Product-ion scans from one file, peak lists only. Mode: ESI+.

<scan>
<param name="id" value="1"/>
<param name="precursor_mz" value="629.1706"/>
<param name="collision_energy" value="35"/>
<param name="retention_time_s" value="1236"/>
<m_z>445.081 427.109 426.107 417.102 389.123 385.060 338.091 329.086 250.075 231.102</m_z>
<y>4 8 100 9 6 4 19 7 10 6</y>
</scan>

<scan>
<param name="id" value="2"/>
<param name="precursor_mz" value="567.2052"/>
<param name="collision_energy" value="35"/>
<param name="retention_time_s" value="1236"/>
<m_z>409.153 392.176 391.243 391.173 390.233 389.230 361.074 229.120 185.042</m_z>
<y>2 12 3 100 11 4 5 5 2</y>
</scan>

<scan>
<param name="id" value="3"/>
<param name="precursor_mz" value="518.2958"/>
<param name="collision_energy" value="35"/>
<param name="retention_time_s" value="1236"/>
<m_z>501.309 501.262 500.342 500.306 459.199 441.229 343.200 342.275 342.248 261.050</m_z>
<y>16 11 6 100 4 13 4 16 6 3</y>
</scan>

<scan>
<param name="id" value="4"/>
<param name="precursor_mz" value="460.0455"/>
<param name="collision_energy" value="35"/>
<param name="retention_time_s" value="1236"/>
<m_z>443.042 417.058 416.055 401.032 370.050 357.042 345.042 328.039 284.191 283.188</m_z>
<y>11 15 100 16 31 18 21 12 10 50</y>
</scan>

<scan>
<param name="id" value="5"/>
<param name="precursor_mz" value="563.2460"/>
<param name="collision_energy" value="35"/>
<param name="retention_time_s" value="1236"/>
<m_z>388.119 387.167</m_z>
<y>3 100</y>
</scan>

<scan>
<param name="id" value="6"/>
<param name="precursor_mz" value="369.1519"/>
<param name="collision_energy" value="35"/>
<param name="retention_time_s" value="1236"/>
<m_z>351.241 290.147 290.126 269.019 241.111 241.095 224.103 224.089 201.117 169.050</m_z>
<y>11 72 37 16 92 44 28 12 16 100</y>
</scan>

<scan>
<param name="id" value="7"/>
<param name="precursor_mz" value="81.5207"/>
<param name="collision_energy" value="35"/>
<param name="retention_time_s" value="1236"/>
<m_z>79.018 70.013 56.965 54.034</m_z>
<y>57 8 100 13</y>
</scan>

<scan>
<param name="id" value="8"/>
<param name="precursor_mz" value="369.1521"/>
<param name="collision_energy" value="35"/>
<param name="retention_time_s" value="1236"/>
<m_z>290.147 290.126 269.019 241.111 241.095 224.103 224.089 223.099 201.117 169.050</m_z>
<y>10 5 2 21 4 6 3 100 3 23</y>
</scan>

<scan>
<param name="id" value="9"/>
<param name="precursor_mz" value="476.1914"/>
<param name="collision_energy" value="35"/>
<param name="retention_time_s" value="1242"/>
<m_z>459.294 459.252 457.234 301.170 301.149 300.168 300.146 300.131 215.075 215.062</m_z>
<y>7 6 5 10 8 100 54 10 15 6</y>
</scan>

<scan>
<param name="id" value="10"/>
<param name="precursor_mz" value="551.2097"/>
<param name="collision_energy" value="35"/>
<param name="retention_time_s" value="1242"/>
<m_z>376.052 375.094</m_z>
<y>14 100</y>
</scan>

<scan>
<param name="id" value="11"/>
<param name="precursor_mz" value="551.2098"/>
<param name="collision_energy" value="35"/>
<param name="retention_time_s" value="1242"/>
<m_z>376.066 375.127</m_z>
<y>14 100</y>
</scan>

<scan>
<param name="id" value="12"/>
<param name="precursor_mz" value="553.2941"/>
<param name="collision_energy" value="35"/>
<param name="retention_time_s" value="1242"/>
<m_z>424.267 424.230 392.293 390.278 377.240 376.262 376.230 331.201 331.175 201.168</m_z>
<y>31 19 24 22 21 85 50 100 57 32</y>
</scan>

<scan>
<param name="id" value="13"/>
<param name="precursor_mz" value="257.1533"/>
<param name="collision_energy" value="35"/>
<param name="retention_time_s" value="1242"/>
<m_z>239.187 239.171 197.139 162.117 154.135 109.103 95.087 88.041 86.033 85.028</m_z>
<y>30 39 34 32 38 27 36 48 47 100</y>
</scan>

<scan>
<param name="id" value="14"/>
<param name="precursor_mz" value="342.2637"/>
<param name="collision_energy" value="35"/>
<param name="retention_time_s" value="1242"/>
<m_z>325.190 325.167 298.192 284.202 284.182 199.174 181.162 181.152 163.151 137.135</m_z>
<y>20 12 15 71 36 12 85 33 100 17</y>
</scan>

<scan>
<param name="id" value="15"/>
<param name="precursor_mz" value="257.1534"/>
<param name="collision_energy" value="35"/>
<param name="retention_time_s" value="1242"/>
<m_z>239.179 201.091 197.145 169.114 162.113 154.131 95.086 88.039 86.032 85.029</m_z>
<y>30 26 25 27 32 38 30 39 34 100</y>
</scan>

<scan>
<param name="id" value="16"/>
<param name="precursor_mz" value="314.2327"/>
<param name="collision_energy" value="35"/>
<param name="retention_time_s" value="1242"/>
<m_z>257.164 256.163 255.159 172.141 154.131 153.128 136.120 135.117</m_z>
<y>13 100 22 2 5 4 3 2</y>
</scan>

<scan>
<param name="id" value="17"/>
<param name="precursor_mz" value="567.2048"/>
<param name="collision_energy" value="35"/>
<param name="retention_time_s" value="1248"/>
<m_z>507.175 507.126 392.190 392.158 361.086 361.057 229.125 229.111 185.046 185.035</m_z>
<y>35 23 100 61 45 24 54 24 21 8</y>
</scan>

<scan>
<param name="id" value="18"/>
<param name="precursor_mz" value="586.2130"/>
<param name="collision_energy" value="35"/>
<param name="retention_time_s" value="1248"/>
<m_z>426.123 426.086 383.131 356.131 356.102 321.091 231.107 231.092 185.100 185.089</m_z>
<y>21 13 14 29 18 22 100 45 35 13</y>
</scan>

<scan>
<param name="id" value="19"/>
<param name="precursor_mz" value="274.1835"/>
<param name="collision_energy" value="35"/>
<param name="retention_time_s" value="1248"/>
<m_z>257.148</m_z>
<y>100</y>
</scan>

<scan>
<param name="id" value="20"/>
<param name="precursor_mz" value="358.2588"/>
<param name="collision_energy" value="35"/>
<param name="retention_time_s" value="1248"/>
<m_z>301.191 300.189 299.185 282.178 156.146 155.143 145.050 138.136 137.133 95.086</m_z>
<y>24 100 20 7 39 39 8 57 60 9</y>
</scan>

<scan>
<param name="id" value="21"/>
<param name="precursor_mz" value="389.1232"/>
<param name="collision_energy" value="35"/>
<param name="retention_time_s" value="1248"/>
<m_z>371.240 371.211 371.193 371.125 359.195 325.117 225.096 186.103 186.093 185.089</m_z>
<y>29 18 15 11 10 12 12 24 9 100</y>
</scan>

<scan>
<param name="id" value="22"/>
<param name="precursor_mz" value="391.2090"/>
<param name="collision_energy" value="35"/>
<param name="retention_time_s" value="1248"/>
<m_z>374.215 373.212 373.181 363.226 363.197 343.199 343.172 279.201 186.103 185.100</m_z>
<y>17 100 62 20 52 43 25 12 19 22</y>
</scan>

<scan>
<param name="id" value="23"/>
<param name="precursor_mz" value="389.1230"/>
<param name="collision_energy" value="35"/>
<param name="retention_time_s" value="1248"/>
<m_z>353.113 343.129 325.117 307.083 260.102 255.108 227.112 186.093 185.089 170.076</m_z>
<y>5 4 4 5 7 5 5 4 100 6</y>
</scan>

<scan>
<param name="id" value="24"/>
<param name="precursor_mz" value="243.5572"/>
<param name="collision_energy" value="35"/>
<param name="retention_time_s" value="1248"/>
<m_z>241.055 232.049 226.134 225.164 225.128 223.044 215.143 197.133 183.117 109.076</m_z>
<y>11 100 12 10 17 9 6 8 6 7</y>
</scan>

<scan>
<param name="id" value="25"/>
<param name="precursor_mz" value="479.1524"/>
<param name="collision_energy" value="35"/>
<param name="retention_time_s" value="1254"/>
<m_z>304.040 303.096</m_z>
<y>12 100</y>
</scan>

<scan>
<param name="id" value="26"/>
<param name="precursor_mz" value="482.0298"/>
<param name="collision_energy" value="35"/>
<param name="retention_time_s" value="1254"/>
<m_z>403.091 402.114 402.087 402.053 307.197</m_z>
<y>3 5 100 60 3</y>
</scan>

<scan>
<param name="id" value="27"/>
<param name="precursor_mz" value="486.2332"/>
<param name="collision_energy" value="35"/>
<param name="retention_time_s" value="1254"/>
<m_z>469.225 433.202 359.197 317.184 294.187 294.165 276.175 275.152 247.176 177.085</m_z>
<y>5 6 5 7 13 7 23 100 9 11</y>
</scan>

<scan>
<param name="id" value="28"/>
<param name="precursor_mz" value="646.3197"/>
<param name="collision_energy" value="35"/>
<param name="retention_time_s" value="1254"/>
<m_z>471.187 470.242</m_z>
<y>22 100</y>
</scan>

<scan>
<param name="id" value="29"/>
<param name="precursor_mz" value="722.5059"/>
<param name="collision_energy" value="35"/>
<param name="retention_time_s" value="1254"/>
<m_z>706.482 705.478 705.349 704.336 580.265 579.337 546.341 535.185 335.258 291.232</m_z>
<y>16 100 63 24 21 7 6 24 6 9</y>
</scan>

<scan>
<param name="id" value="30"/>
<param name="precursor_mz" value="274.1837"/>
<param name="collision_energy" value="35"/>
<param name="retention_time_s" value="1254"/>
<m_z>259.144 258.152 257.148 247.130 247.114 197.159 197.148 179.148 179.138 137.136</m_z>
<y>8 10 100 4 4 6 6 10 9 6</y>
</scan>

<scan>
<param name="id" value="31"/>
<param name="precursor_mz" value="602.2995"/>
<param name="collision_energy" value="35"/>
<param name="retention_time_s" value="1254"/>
<m_z>584.289 504.331 427.243 427.173 426.262 409.295 373.274 355.263 204.087 186.076</m_z>
<y>9 35 13 20 10 9 18 6 100 12</y>
</scan>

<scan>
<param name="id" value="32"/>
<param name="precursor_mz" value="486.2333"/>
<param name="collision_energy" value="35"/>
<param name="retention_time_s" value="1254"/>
<m_z>469.226 433.202 359.197 317.185 294.187 293.183 276.175 258.164 247.176 177.085</m_z>
<y>4 5 4 6 7 100 7 4 9 4</y>
</scan>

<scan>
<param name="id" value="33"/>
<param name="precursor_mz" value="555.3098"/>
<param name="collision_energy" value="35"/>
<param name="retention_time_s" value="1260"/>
<m_z>426.283 426.246 394.309 379.257 379.228 378.277 378.246 231.180 203.184 189.168</m_z>
<y>58 35 46 53 40 36 100 36 58 45</y>
</scan>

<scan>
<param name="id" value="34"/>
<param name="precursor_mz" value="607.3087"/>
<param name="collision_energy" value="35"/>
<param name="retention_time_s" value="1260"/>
<m_z>589.179 432.188 431.227</m_z>
<y>4 18 100</y>
</scan>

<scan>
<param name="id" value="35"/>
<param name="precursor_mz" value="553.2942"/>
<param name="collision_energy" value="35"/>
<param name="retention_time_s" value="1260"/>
<m_z>507.226 495.256 424.251 378.233 377.265 377.230 332.194 331.190 229.159 201.164</m_z>
<y>21 11 23 9 13 60 12 100 15 28</y>
</scan>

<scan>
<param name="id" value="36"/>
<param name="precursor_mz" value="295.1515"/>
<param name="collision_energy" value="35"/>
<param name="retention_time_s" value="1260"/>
<m_z>277.216 277.196 277.180 277.143 276.204 259.206 259.169 252.165 251.162 250.155</m_z>
<y>57 6 20 12 6 9 9 7 100 8</y>
</scan>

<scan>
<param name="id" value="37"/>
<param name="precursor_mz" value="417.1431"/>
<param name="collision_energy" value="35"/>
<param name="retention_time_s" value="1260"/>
<m_z>407.174 407.139 390.166 372.154 371.150 353.111 343.154 279.010 260.999 233.003</m_z>
<y>11 11 12 14 100 10 9 8 13 9</y>
</scan>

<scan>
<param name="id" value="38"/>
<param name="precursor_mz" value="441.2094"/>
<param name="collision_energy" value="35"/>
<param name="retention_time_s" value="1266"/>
<m_z>370.168 370.138 369.188 369.165 313.172 313.148 296.164 266.188 265.185 223.099</m_z>
<y>11 7 6 100 6 3 5 5 55 12</y>
</scan>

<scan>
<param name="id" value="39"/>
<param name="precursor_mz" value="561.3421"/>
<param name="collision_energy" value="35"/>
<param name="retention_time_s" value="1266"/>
<m_z>544.359 544.305 525.343 525.293 386.327 386.295 385.291 367.282 349.273 323.283</m_z>
<y>28 19 28 18 27 16 100 35 22 16</y>
</scan>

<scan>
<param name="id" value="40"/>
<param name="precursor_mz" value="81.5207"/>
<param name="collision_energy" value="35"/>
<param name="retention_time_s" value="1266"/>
<m_z>79.016 70.014 61.008 56.966 54.035</m_z>
<y>91 100 19 30 3</y>
</scan>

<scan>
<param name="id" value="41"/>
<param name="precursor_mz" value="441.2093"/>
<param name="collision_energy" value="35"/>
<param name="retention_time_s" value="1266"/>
<m_z>423.216 401.103 400.096 369.134 313.172 313.148 296.164 266.188 223.099 223.085</m_z>
<y>20 25 23 100 42 21 34 38 64 28</y>
</scan>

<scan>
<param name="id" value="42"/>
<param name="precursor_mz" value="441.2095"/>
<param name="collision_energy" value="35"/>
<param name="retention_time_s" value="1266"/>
<m_z>423.217 370.168 370.138 313.172 296.164 295.139 266.188 265.185 223.099 223.085</m_z>
<y>7 18 11 9 7 10 9 100 16 7</y>
</scan>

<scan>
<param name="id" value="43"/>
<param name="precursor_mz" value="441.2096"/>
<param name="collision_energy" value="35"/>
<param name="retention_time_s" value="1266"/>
<m_z>369.165 369.135 313.172 296.164 295.139 266.188 265.185 265.167 241.095 223.099</m_z>
<y>19 11 14 10 58 10 100 48 10 21</y>
</scan>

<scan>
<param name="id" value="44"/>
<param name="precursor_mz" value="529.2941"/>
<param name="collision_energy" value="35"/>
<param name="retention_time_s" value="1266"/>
<m_z>400.251 368.279 354.233 353.230 353.173 352.248 308.194 307.190 223.169 205.159</m_z>
<y>27 7 7 51 14 26 11 100 7 16</y>
</scan>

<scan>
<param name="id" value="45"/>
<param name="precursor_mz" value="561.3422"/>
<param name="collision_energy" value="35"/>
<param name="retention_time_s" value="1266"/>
<m_z>544.358 544.305 543.301 525.343 386.327 385.291 367.312 367.282 349.300 349.273</m_z>
<y>30 20 35 28 27 100 23 36 40 22</y>
</scan>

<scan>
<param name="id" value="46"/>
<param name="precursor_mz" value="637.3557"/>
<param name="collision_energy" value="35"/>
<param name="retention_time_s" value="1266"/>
<m_z>462.345 461.299</m_z>
<y>27 100</y>
</scan>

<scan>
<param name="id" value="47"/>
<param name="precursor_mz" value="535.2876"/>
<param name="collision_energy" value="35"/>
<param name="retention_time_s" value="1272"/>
<m_z>360.134 359.200</m_z>
<y>15 100</y>
</scan>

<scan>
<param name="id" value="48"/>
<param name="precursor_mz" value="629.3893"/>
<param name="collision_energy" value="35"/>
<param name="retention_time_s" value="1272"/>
<m_z>611.343 575.383 569.252 453.375 453.334 435.363 417.351 417.315 399.340 399.306</m_z>
<y>65 34 34 62 40 42 65 41 100 60</y>
</scan>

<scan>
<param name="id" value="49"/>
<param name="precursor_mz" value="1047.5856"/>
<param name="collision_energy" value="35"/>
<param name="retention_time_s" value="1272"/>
<m_z>536.236 535.262 359.195</m_z>
<y>11 100 37</y>
</scan>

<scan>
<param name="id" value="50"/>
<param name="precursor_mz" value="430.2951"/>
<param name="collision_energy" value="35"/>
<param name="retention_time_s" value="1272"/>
<m_z>413.303 413.268 413.245 355.275 338.267 337.237 319.252 306.106 306.084 255.142</m_z>
<y>100 55 19 12 15 47 20 35 18 21</y>
</scan>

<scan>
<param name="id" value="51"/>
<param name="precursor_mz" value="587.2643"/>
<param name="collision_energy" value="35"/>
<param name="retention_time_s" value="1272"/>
<m_z>587.263 571.405 565.251 564.248 547.241 546.237 542.157 467.152 411.250 357.279</m_z>
<y>4 3 20 100 8 41 2 3 5 3</y>
</scan>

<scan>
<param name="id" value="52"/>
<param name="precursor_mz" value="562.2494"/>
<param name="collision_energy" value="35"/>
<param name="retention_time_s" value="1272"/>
<m_z>543.355 543.302 528.238 528.187 527.274 527.234 352.195 352.167 351.191 161.135</m_z>
<y>5 4 15 10 6 100 10 5 5 5</y>
</scan>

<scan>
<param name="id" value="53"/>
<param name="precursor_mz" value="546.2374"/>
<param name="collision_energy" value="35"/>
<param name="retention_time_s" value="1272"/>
<m_z>546.237 542.235 541.232 529.373 524.224 523.221 506.215 505.211 463.200 369.297</m_z>
<y>30 18 100 42 13 71 5 28 5 8</y>
</scan>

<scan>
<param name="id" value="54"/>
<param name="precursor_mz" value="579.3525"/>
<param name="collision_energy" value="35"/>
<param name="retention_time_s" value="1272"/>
<m_z>561.366 561.311 403.335 403.301 403.214 403.180 402.211 402.177 401.208 367.312</m_z>
<y>95 63 93 59 100 60 61 37 40 31</y>
</scan>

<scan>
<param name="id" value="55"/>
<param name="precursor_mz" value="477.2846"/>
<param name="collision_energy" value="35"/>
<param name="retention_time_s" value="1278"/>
<m_z>459.292 459.251 459.218 449.187 431.175 431.138 301.240 301.188 301.165 284.254</m_z>
<y>100 80 48 49 51 34 78 58 31 60</y>
</scan>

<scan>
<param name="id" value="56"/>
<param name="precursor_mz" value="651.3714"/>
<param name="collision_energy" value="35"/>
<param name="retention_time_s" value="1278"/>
<m_z>476.250 475.297</m_z>
<y>17 100</y>
</scan>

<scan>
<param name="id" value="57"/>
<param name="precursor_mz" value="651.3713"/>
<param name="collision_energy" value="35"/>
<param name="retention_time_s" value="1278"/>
<m_z>476.219 475.245</m_z>
<y>18 100</y>
</scan>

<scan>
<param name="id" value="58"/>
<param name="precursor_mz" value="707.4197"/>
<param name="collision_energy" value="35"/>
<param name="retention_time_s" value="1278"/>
<m_z>707.419 671.356 665.368 649.377 631.367 582.281 573.325 531.328 515.283 383.204</m_z>
<y>100 1 1 1 1 2 1 1 1 1</y>
</scan>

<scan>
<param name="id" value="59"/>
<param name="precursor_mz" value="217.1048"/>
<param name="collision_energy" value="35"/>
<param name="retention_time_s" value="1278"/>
<m_z>208.020 208.008 199.994 199.982 199.154 190.009 189.998 176.977 175.117 174.132</m_z>
<y>41 37 21 20 15 45 40 100 22 17</y>
</scan>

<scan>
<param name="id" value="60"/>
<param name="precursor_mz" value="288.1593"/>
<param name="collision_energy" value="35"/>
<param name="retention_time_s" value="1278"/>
<m_z>203.970 203.031</m_z>
<y>8 100</y>
</scan>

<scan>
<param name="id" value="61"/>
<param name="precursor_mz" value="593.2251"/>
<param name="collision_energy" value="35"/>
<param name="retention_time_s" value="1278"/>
<m_z>575.406 575.357 416.284 403.146 402.143 399.326 393.138 381.315 314.127 226.111</m_z>
<y>3 6 2 8 100 3 5 3 19 4</y>
</scan>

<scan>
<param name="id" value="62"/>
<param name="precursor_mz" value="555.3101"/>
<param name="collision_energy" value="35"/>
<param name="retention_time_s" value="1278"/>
<m_z>426.267 394.295 379.245 378.264 334.209 333.206 231.174 213.163 203.179 189.164</m_z>
<y>25 15 7 40 12 100 15 7 23 17</y>
</scan>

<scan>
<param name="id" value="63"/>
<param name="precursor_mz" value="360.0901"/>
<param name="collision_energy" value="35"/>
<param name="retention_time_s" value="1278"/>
<m_z>343.190 342.175 342.079 341.247 341.174 333.101 211.025 210.022 192.011 164.016</m_z>
<y>6 4 5 5 8 11 7 100 10 11</y>
</scan>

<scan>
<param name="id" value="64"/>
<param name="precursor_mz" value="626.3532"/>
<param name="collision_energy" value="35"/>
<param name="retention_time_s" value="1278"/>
<m_z>608.371 591.363 591.301 590.298 451.342 450.298 450.210 432.289 415.319 415.283</m_z>
<y>26 39 28 63 26 100 34 91 36 25</y>
</scan>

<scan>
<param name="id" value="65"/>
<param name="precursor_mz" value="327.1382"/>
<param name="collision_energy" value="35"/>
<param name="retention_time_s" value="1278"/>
<m_z>327.138 322.133 310.131 305.125 304.122 298.131 287.129 286.112 269.175 133.086</m_z>
<y>7 38 51 12 100 9 10 20 33 7</y>
</scan>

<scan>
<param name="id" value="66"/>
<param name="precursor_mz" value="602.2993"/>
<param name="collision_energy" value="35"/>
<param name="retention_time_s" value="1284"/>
<m_z>584.315 584.256 505.356 505.308 504.305 283.250 222.102 205.094 186.080 186.069</m_z>
<y>34 23 29 18 100 20 23 21 55 21</y>
</scan>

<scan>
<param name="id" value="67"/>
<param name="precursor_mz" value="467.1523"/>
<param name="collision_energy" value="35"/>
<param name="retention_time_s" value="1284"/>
<m_z>292.039 291.055</m_z>
<y>5 100</y>
</scan>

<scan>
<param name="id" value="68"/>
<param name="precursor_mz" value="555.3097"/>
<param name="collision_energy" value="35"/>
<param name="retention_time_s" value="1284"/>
<m_z>427.270 395.298 380.270 379.267 378.264 335.212 334.209 333.206 203.179 189.164</m_z>
<y>24 24 26 78 60 28 100 86 23 23</y>
</scan>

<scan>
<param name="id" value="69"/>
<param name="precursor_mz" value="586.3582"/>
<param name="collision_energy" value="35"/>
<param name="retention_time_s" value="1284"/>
<m_z>564.272 564.216 546.262 533.333 533.282 375.302 375.271 358.294 357.290 357.262</m_z>
<y>32 22 12 52 34 31 16 21 100 59</y>
</scan>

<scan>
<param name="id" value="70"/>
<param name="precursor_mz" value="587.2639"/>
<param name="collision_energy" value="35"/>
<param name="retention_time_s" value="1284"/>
<m_z>564.216 564.179 546.261 546.207 533.333 533.282 375.302 358.294 357.290 357.262</m_z>
<y>100 9 57 40 18 12 10 7 37 22</y>
</scan>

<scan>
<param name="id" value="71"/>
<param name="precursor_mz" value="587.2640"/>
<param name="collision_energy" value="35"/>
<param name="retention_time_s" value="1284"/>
<m_z>551.345 546.261 546.208 533.333 533.282 375.302 375.272 358.294 357.290 357.262</m_z>
<y>6 100 70 33 22 18 11 11 64 38</y>
</scan>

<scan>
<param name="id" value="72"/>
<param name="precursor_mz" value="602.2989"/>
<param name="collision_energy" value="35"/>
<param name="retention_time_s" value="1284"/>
<m_z>584.315 584.254 505.356 504.304 283.250 222.102 205.094 204.079 186.080 186.069</m_z>
<y>17 13 16 62 13 14 12 100 32 12</y>
</scan>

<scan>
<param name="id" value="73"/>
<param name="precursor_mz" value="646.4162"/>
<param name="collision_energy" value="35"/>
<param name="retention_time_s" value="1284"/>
<m_z>611.407 593.395 575.383 575.325 527.340 526.336 526.285 417.351 399.340 399.306</m_z>
<y>33 33 50 33 27 100 69 33 45 26</y>
</scan>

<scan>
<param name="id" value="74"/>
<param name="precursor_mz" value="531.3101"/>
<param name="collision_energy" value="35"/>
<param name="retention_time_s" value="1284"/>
<m_z>513.283 430.226 426.231 402.267 355.189 354.264 310.209 309.206 225.185 207.174</m_z>
<y>6 6 6 15 9 18 11 100 5 8</y>
</scan>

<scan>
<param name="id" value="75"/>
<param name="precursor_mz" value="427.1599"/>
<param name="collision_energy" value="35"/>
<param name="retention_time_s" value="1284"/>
<m_z>410.195 410.168 410.132 404.179 404.145 391.153 391.120 269.146 252.138 209.122</m_z>
<y>9 100 62 22 14 18 11 9 16 39</y>
</scan>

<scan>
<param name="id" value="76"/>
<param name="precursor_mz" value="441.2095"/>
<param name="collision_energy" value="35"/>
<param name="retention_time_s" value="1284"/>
<m_z>419.225 419.190 266.188 266.170 249.132 248.176 247.173 217.037 217.023 199.025</m_z>
<y>12 8 50 25 6 11 100 48 20 11</y>
</scan>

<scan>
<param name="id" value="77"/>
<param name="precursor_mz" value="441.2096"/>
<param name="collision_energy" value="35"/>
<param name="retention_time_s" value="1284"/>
<m_z>419.225 419.190 266.188 266.170 248.176 247.173 247.157 217.037 217.024 199.026</m_z>
<y>18 12 47 23 11 100 46 48 20 11</y>
</scan>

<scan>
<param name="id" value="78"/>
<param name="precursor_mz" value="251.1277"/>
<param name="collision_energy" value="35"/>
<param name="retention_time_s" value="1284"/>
<m_z>210.035 209.076</m_z>
<y>3 100</y>
</scan>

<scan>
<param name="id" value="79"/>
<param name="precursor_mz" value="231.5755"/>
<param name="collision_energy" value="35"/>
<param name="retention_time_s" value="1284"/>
<m_z>229.080 229.065 220.074 220.061 213.170 213.157 213.134 213.121 211.069 211.056</m_z>
<y>27 35 15 100 17 16 12 13 19 20</y>
</scan>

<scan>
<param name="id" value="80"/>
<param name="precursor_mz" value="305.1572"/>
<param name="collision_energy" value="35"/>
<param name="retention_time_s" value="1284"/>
<m_z>287.237 287.201 287.163 281.106 264.066 246.076 231.174 229.159 180.102 166.086</m_z>
<y>18 45 46 21 39 34 18 25 100 38</y>
</scan>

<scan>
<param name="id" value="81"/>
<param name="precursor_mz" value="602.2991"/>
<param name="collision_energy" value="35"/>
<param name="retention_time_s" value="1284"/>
<m_z>584.314 584.256 505.356 504.353 504.305 283.250 222.102 204.091 186.080 186.069</m_z>
<y>9 6 8 29 28 5 5 100 13 5</y>
</scan>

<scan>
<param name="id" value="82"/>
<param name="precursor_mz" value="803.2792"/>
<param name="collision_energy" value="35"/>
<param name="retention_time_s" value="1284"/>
<m_z>785.268 767.258 743.258 669.258 609.237 597.148 477.106 421.117 403.106 361.096</m_z>
<y>48 25 22 26 41 17 25 100 29 52</y>
</scan>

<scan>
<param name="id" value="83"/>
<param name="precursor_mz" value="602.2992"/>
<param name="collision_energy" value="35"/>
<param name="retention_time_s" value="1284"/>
<m_z>584.315 584.255 505.356 504.353 504.304 283.250 222.102 204.079 186.080 186.069</m_z>
<y>20 14 18 100 68 14 13 99 35 14</y>
</scan>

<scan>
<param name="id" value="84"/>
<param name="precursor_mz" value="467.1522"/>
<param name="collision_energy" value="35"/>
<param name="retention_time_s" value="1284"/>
<m_z>292.024 291.071</m_z>
<y>5 100</y>
</scan>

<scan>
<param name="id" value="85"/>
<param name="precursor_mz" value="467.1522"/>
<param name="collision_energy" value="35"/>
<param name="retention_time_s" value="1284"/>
<m_z>292.021 291.099</m_z>
<y>2 100</y>
</scan>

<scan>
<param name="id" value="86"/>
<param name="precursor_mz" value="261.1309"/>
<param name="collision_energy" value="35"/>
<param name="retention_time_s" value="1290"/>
<m_z>243.211 243.174 243.138 243.101 237.908 233.154 218.063 217.060 216.113 201.164</m_z>
<y>13 24 25 19 9 10 10 100 13 10</y>
</scan>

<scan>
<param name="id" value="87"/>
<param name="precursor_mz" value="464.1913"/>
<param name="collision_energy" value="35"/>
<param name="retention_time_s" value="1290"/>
<m_z>447.202 447.162 428.186 428.149 288.147 270.156 229.147 228.143 228.129 172.115</m_z>
<y>45 27 25 16 24 22 14 13 26 100</y>
</scan>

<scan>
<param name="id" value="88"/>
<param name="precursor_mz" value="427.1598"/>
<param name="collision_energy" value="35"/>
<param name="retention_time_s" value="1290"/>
<m_z>410.196 410.168 409.129 391.153 391.120 252.138 251.117 251.107 209.122 209.109</m_z>
<y>3 25 100 6 3 4 17 2 10 2</y>
</scan>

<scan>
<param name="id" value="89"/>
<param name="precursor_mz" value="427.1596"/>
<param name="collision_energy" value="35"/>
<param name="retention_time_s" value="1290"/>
<m_z>410.167 410.132 404.179 391.153 391.120 252.138 251.134 251.117 209.122 209.109</m_z>
<y>100 62 10 18 11 15 48 69 38 10</y>
</scan>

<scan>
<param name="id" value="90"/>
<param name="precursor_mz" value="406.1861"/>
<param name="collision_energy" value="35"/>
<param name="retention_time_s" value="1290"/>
<m_z>389.282 389.247 388.193 349.194 349.167 275.155 275.135 274.132 189.059 189.048</m_z>
<y>3 3 3 37 10 24 5 100 11 4</y>
</scan>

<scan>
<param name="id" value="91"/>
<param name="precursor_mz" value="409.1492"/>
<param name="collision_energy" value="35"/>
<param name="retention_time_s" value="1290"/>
<m_z>391.153 381.168 381.136 368.155 367.151 363.156 323.159 323.135 252.138 210.125</m_z>
<y>10 16 10 16 100 10 9 13 11 13</y>
</scan>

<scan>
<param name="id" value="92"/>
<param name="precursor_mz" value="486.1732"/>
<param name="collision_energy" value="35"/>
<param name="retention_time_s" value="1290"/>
<m_z>468.181 468.139 311.229 311.154 310.128 309.213 267.162 266.159 259.049 228.129</m_z>
<y>7 5 32 3 16 3 11 100 4 4</y>
</scan>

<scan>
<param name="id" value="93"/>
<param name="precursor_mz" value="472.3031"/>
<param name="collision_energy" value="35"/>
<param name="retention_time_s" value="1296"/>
<m_z>455.161 454.216</m_z>
<y>21 100</y>
</scan>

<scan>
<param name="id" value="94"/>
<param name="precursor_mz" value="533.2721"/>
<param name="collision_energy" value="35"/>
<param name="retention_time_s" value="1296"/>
<m_z>358.140 357.134</m_z>
<y>14 100</y>
</scan>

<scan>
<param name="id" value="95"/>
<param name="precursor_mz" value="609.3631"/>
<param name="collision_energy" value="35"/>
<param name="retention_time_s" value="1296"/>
<m_z>592.383 592.322 573.367 573.309 434.350 434.313 416.339 416.303 397.291 379.313</m_z>
<y>64 43 100 67 63 40 49 28 59 30</y>
</scan>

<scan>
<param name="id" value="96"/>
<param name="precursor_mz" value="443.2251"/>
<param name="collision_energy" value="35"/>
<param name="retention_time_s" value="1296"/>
<m_z>268.095 267.093</m_z>
<y>10 100</y>
</scan>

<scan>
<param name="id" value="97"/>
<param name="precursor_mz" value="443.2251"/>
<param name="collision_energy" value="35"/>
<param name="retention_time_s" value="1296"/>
<m_z>268.136 267.153</m_z>
<y>9 100</y>
</scan>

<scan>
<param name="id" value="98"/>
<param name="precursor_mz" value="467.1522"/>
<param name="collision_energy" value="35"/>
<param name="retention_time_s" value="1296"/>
<m_z>450.163 449.119 387.155 387.123 357.143 357.114 333.141 291.202 291.129 291.108</m_z>
<y>19 100 24 14 27 16 13 19 33 17</y>
</scan>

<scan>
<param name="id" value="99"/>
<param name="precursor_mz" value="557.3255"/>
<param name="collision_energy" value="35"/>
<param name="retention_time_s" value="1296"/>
<m_z>541.394 428.283 396.311 381.284 380.279 371.227 336.225 335.221 251.200 233.190</m_z>
<y>9 12 10 4 39 4 12 100 7 5</y>
</scan>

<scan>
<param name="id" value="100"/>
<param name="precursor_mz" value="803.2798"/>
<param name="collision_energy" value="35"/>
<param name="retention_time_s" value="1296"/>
<m_z>767.299 767.208 743.297 669.291 669.217 609.265 477.126 403.121 403.086 361.108</m_z>
<y>46 34 42 45 31 75 43 52 32 100</y>
</scan>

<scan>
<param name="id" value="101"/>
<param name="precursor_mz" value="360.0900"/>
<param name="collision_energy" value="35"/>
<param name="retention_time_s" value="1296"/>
<m_z>343.200 342.146 341.221 341.185 333.086 305.115 287.104 211.030 192.016 164.020</m_z>
<y>31 32 30 50 100 43 35 28 40 39</y>
</scan>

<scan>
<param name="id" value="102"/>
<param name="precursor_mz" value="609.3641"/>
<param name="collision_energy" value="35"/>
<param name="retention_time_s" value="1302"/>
<m_z>592.385 591.380 591.319 573.367 434.350 433.347 433.309 415.336 415.300 397.324</m_z>
<y>22 98 64 25 18 100 64 61 37 20</y>
</scan>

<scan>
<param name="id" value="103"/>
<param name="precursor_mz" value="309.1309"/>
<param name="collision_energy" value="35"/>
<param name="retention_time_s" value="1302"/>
<m_z>291.232 291.195 273.185 267.084 264.171 251.162 251.126 199.148 166.084 145.101</m_z>
<y>24 100 25 96 22 26 32 19 30 41</y>
</scan>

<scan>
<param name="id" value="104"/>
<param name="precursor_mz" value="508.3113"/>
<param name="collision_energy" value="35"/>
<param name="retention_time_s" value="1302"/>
<m_z>491.307 473.293 473.250 455.281 455.241 437.270 333.214 315.262 315.239 297.251</m_z>
<y>23 45 100 64 40 24 31 45 26 42</y>
</scan>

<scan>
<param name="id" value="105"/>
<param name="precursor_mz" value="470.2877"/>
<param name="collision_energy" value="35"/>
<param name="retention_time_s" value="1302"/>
<m_z>453.298 453.257 452.254 447.080 424.298 414.285 396.274 395.295 395.269 395.237</m_z>
<y>6 4 6 5 6 4 3 7 100 62</y>
</scan>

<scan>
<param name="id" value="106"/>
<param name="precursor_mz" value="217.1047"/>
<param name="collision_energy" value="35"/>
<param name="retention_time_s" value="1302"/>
<m_z>208.014 201.967 199.988 195.959 194.982 191.059 190.004 177.948 176.972 171.993</m_z>
<y>46 6 18 10 11 8 49 10 100 7</y>
</scan>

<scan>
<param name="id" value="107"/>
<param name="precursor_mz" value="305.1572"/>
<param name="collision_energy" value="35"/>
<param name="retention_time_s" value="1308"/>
<m_z>287.201 287.164 287.126 286.274 259.169 257.267 256.263 246.076 180.102 122.081</m_z>
<y>30 80 21 29 16 22 100 18 43 25</y>
</scan>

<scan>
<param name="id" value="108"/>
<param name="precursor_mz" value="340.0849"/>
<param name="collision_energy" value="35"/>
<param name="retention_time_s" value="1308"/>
<m_z>323.174 261.121 260.117 189.059</m_z>
<y>3 11 100 4</y>
</scan>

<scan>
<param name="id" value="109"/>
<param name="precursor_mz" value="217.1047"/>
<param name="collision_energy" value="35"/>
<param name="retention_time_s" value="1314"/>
<m_z>208.014 199.148 199.112 194.982 189.127 176.972 175.112 174.128 171.117 157.101</m_z>
<y>100 8 8 53 8 49 10 8 6 9</y>
</scan>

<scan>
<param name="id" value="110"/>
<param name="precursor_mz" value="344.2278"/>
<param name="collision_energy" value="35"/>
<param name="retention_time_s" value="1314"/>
<m_z>328.215 328.190 328.167 327.240 327.211 327.186 327.163 285.204 285.184 265.170</m_z>
<y>39 19 11 14 100 52 9 21 9 11</y>
</scan>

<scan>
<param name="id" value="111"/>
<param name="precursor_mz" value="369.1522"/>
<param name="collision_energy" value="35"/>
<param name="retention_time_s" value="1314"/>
<m_z>351.349 351.320 324.160 324.135 310.193 301.174 301.152 270.111 269.089 223.099</m_z>
<y>22 15 50 27 13 55 28 16 100 13</y>
</scan>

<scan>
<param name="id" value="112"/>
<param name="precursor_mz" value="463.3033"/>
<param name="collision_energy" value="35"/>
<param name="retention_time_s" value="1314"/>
<m_z>463.303 445.256 445.220 441.126 377.194 338.165 337.162 288.159 215.089 199.094</m_z>
<y>62 9 12 14 27 11 100 9 11 18</y>
</scan>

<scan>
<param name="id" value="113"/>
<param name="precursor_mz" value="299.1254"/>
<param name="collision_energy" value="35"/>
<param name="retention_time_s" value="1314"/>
<m_z>283.175 282.134 281.227 281.190 281.153 276.897 276.045 253.195 219.101 106.065</m_z>
<y>100 12 11 22 8 35 11 10 8 8</y>
</scan>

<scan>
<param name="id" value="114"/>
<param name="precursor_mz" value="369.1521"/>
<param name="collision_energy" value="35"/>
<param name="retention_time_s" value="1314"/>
<m_z>351.348 324.209 324.160 324.135 323.156 310.193 301.173 301.152 270.110 269.088</m_z>
<y>3 4 9 5 100 5 11 6 3 8</y>
</scan>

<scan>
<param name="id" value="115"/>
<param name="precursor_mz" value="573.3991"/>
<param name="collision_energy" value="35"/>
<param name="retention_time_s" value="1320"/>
<m_z>557.390 529.373 485.346 454.293 448.263 447.259 403.233 359.207 335.258 291.232</m_z>
<y>13 28 16 27 13 100 17 12 30 79</y>
</scan>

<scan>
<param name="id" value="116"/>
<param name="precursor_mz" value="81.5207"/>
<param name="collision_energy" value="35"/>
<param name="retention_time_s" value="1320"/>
<m_z>79.018 70.013 56.965 54.034</m_z>
<y>35 3 100 6</y>
</scan>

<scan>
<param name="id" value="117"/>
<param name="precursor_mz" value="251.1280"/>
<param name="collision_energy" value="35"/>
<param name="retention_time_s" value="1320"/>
<m_z>233.197 233.124 228.930 224.099 224.085 210.127 210.114 193.089 174.997 98.986</m_z>
<y>8 9 11 25 22 35 100 9 10 10</y>
</scan>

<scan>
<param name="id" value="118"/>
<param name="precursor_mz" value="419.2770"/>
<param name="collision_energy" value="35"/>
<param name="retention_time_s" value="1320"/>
<m_z>419.280 403.233 402.233 401.231 401.194 333.167 294.139 293.136 171.063 155.068</m_z>
<y>14 4 4 15 5 10 10 100 9 7</y>
</scan>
